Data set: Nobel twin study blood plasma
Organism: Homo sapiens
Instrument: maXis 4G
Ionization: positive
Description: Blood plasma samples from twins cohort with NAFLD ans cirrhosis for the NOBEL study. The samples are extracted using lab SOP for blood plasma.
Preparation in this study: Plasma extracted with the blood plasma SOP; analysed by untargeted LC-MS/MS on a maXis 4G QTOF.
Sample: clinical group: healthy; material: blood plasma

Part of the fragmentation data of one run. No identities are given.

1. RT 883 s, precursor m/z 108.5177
75.9471, 8 / 77.9990, 19 / 79.0000, 31 / 79.9398, 6 / 81.9379, 8 / 86.0071, 17 / 87.0040, 46 / 88.0051, 70 / 88.9964, 6 / 90.9898, 7 / 96.0116, 22 / 97.0091, 100 / 97.8796, 6 / 98.0134, 89 / 99.0051, 8 / 99.9487, 5 / 106.0158, 51

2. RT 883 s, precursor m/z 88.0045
74.9994, 6 / 76.0194, 18 / 77.9990, 14 / 78.9991, 33 / 80.9397, 4 / 84.0003, 9 / 85.0232, 10 / 86.0064, 15 / 88.0043, 100

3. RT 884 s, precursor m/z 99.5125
78.9992, 14 / 83.9974, 5 / 87.0046, 4 / 88.0045, 66 / 89.0023, 17 / 97.0098, 100 / 98.0071, 23

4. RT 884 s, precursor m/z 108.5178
78.0006, 24 / 78.9999, 10 / 82.9957, 7 / 83.9979, 8 / 86.0590, 4 / 87.0043, 100 / 88.0045, 14 / 89.0077, 4 / 91.9033, 5 / 96.0102, 56 / 97.0090, 45 / 97.1201, 5 / 98.0144, 86 / 105.0162, 5 / 106.0143, 5 / 107.0167, 6

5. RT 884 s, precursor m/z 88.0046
74.9963, 41 / 76.0187, 18 / 77.9979, 37 / 78.9967, 10 / 83.9963, 15 / 85.0200, 37 / 85.0980, 6 / 86.0052, 18 / 88.0044, 100

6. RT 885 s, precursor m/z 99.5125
77.9988, 5 / 79.0001, 15 / 79.9967, 4 / 87.0046, 14 / 88.0047, 65 / 89.0027, 18 / 96.0101, 6 / 97.0097, 100 / 98.0073, 25

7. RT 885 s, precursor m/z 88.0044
76.9322, 31 / 77.9994, 100 / 78.9508, 43 / 79.9964, 27 / 83.9997, 9 / 86.0078, 31 / 88.0040, 55

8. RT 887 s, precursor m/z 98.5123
76.0166, 6 / 77.9990, 12 / 82.9970, 7 / 85.0233, 4 / 87.0046, 100 / 88.0047, 27 / 88.0262, 5 / 96.0093, 72 / 97.0095, 41

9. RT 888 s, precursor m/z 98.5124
77.9988, 19 / 87.0042, 100 / 88.0055, 24 / 96.0094, 67 / 97.0100, 27

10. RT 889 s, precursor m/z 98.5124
77.9995, 13 / 82.9971, 5 / 87.0045, 100 / 88.0049, 7 / 96.0094, 78 / 97.0100, 15

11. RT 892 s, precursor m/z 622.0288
167.9389, 3 / 212.9160, 5 / 226.9142, 2 / 232.9305, 3 / 245.9366, 6 / 290.9278, 4 / 310.0089, 3 / 331.9601, 4 / 393.9684, 3 / 415.9911, 2 / 455.9846, 2 / 475.9974, 4 / 477.9845, 5 / 478.9876, 3 / 522.7119, 2 / 540.0071, 16 / 558.0274, 5 / 622.0281, 100

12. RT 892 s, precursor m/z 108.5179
77.9988, 26 / 82.9973, 9 / 86.0068, 8 / 87.0041, 100 / 95.0137, 5 / 96.0095, 62 / 98.0127, 5 / 105.0148, 5

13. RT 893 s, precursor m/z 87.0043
77.0028, 9 / 77.9996, 10 / 82.0012, 12 / 87.0040, 100

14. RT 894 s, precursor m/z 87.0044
77.0003, 25 / 78.0169, 16 / 87.0042, 100

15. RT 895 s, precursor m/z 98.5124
77.9993, 22 / 87.0043, 100 / 96.0100, 65 / 97.0086, 5

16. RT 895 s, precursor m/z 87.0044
77.0013, 37 / 77.0208, 35 / 77.9992, 36 / 84.0065, 67 / 87.0019, 100

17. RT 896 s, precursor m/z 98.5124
77.9993, 15 / 82.9964, 5 / 87.0045, 100 / 96.0095, 75 / 97.0095, 5

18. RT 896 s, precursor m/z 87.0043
77.0003, 3 / 79.9445, 7 / 85.0078, 9 / 85.0184, 7 / 87.0040, 100

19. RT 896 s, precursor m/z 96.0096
76.9988, 38 / 81.0331, 17 / 85.0052, 17 / 86.0077, 50 / 87.0041, 100 / 94.0122, 16 / 96.0090, 78

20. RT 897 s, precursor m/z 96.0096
77.9993, 24 / 82.9973, 7 / 86.0061, 5 / 87.0042, 100 / 96.0097, 31

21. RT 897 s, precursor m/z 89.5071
78.0001, 22 / 79.0171, 5 / 81.9377, 9 / 82.9965, 5 / 86.0054, 11 / 87.0043, 100 / 88.0037, 7

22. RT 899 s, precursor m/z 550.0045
113.9642, 5 / 115.9596, 21 / 133.9706, 5 / 508.9814, 10 / 509.4875, 4 / 517.9853, 7 / 525.9952, 4 / 526.9941, 100 / 527.4962, 26 / 527.9847, 5 / 529.4954, 5 / 537.5036, 6 / 538.4984, 58 / 539.0026, 13 / 539.4993, 5

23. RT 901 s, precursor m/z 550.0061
115.9585, 15 / 133.9720, 10 / 508.9816, 14 / 509.4793, 4 / 517.9905, 7 / 525.9957, 6 / 526.9930, 100 / 527.4948, 34 / 527.9880, 4 / 529.4974, 7 / 538.4990, 48 / 539.0001, 11 / 539.5015, 8
